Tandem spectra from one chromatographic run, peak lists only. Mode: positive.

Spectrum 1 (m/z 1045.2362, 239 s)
132.0792  8.0
169.1350  8.9
243.1077  21.1
280.1683  7.2
323.1726  11.0
341.1841  11.8
372.1542  10.9
426.2367  6.5
438.2360  100.0
439.2376  25.0
485.2395  14.8
572.3289  8.0
572.8246  6.7
600.3222  13.8
701.3741  9.7
701.8969  6.5
782.9209  7.1
783.4025  6.3
784.9489  7.5
785.4402  9.5
862.4855  7.1
1035.5662  6.3

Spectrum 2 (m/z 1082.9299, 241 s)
197.1292  46.6
298.1776  38.8
356.1948  49.1
426.2366  64.7
485.2371  87.8
572.3300  87.0
572.8337  59.1
598.3212  64.5
701.3776  43.3
701.8802  44.6
711.4074  54.3
729.4047  42.4
757.9211  50.5
784.9462  100.0
785.4442  92.1
785.9481  45.1
839.4544  69.0
839.9553  75.9
862.4774  88.4
1043.5646  42.0
1052.5730  46.7
1082.9302  85.9

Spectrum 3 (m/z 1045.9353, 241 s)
200.1038  17.7
218.1149  23.5
226.1196  25.0
300.1713  30.1
325.1878  17.3
354.1780  43.8
369.1946  25.3
387.2044  23.8
414.2355  100.0
415.2407  23.0
438.2351  52.8
453.2468  36.1
468.2611  27.1
552.3152  23.1
613.3392  23.8
613.8408  17.0
888.9915  17.0
889.4976  16.4
906.0364  19.3
906.5391  19.2
955.5677  25.7
956.0729  25.0

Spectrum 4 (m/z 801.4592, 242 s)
101.0716  14.0
116.0717  32.8
183.1498  87.5
198.1232  28.7
199.1802  22.4
211.1437  72.1
226.1195  100.0
227.1740  15.8
323.1733  19.3
326.2077  38.2
339.2028  12.8
355.2348  70.8
408.2615  21.7
436.2571  52.0
470.2433  19.3
551.3219  29.9
552.3226  16.3
598.3033  27.3
638.8594  14.2
696.4170  16.4
697.3738  41.3
698.3768  15.3

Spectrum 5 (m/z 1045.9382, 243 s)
218.1115  17.1
226.1189  24.3
300.1729  15.8
323.1716  18.9
325.1861  13.0
341.1817  13.7
354.1782  24.5
369.1946  15.9
387.2053  12.4
414.2364  59.0
415.2425  13.2
436.2573  17.8
438.2350  100.0
439.2359  19.2
453.2466  16.5
468.2665  18.2
552.3150  16.7
600.3198  14.4
613.3328  13.3
889.4969  11.8
906.5370  12.7
956.0710  13.6

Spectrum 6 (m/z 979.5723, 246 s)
215.1395  100.0
216.1424  12.3
226.1190  27.4
272.1768  12.2
300.1714  23.9
354.1786  37.5
369.1940  27.6
387.2043  24.6
453.2467  27.8
468.2615  25.2
486.2746  12.0
513.7925  12.0
552.3182  21.9
766.4608  14.4
789.4449  15.3
789.9443  15.4
812.4399  14.2
906.0336  12.2
906.5364  14.1
908.1941  12.0
955.5666  17.7
956.0681  14.7

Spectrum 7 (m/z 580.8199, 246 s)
70.0666  6.0
86.0972  10.4
110.0720  33.9
116.0715  82.6
117.0758  6.5
183.1490  22.4
201.1235  100.0
202.1225  8.8
211.1479  8.1
226.0849  11.8
229.1183  21.5
244.0918  10.4
251.1535  14.4
326.1983  7.4
358.1590  13.8
365.1924  14.0
418.2176  5.9
449.2203  8.6
466.2431  13.4
472.2050  8.8
476.2313  8.9
494.2367  18.7

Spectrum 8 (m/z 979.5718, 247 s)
141.1030  13.2
215.1393  100.0
226.1197  43.1
272.1783  12.1
300.1716  31.9
354.1786  39.6
369.1942  30.2
387.2037  32.3
453.2476  25.5
458.2617  51.9
459.2671  12.5
468.2631  27.2
486.2714  13.2
513.7919  16.8
552.3168  23.5
663.4170  11.5
682.8845  13.3
766.4571  13.6
789.4456  11.6
812.4412  12.0
906.0349  12.7
956.0743  15.1

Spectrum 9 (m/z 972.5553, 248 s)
183.1495  3.8
198.1246  4.6
226.1194  32.9
227.1215  4.6
327.1671  13.8
355.2350  6.7
436.2568  8.6
440.2513  8.5
441.2409  4.9
458.2625  100.0
459.2644  22.5
460.2663  3.4
470.2465  3.5
598.3057  2.9
668.3987  9.8
669.4016  3.6
696.4098  3.6
697.3752  7.3
824.4708  2.7
893.5131  12.3
894.5142  6.6
952.5314  3.5

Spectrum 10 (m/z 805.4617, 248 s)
141.1014  6.6
147.0760  13.1
198.1243  4.4
226.1196  14.9
226.1552  5.1
227.1045  6.5
233.1290  7.2
244.1299  100.0
245.1326  13.7
272.1767  6.3
300.1723  12.9
354.1792  17.1
355.1820  4.8
369.1930  7.9
387.2047  9.1
453.2461  13.3
468.2603  8.3
486.2716  4.2
504.2457  15.7
505.2506  5.0
552.3163  12.3
663.4155  4.4

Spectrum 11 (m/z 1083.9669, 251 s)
226.1169  26.5
300.1723  36.7
325.1890  29.8
331.1990  21.3
345.1782  33.2
354.1816  43.5
369.1915  31.7
387.2030  25.3
453.2462  38.9
468.2613  41.5
527.3206  100.0
528.3260  28.1
552.3176  26.5
669.8837  31.5
670.3835  25.1
873.5657  18.1
906.0392  18.1
906.5400  27.2
946.0399  21.9
955.5743  32.0
956.0729  34.9
1083.9617  19.7

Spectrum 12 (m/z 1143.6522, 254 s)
233.1275  24.1
261.1222  57.7
262.1246  8.9
279.1329  9.4
300.1698  9.4
354.1758  16.7
369.1910  11.5
376.1853  100.0
377.1884  22.1
387.2012  11.0
453.2442  16.9
468.2590  16.7
475.2527  17.9
552.3114  21.5
856.4935  9.0
906.0284  16.8
906.5289  16.3
907.0300  8.8
955.5607  23.5
956.0635  24.5
956.5646  13.7
1143.6521  58.0

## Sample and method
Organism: Homo sapiens
Acquired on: maXis
Preparation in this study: Milk extracted with ethanol; C18 reversed-phase UPLC on a Bruker maXis Impact, positive mode LC-MS/MS.
Study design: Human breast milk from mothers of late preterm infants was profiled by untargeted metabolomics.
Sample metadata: material: breast milk; extract: ethanol; method: C18 RP-UPLC, positive mode, Bruker maXis Impact; clinical group: healthy
Repository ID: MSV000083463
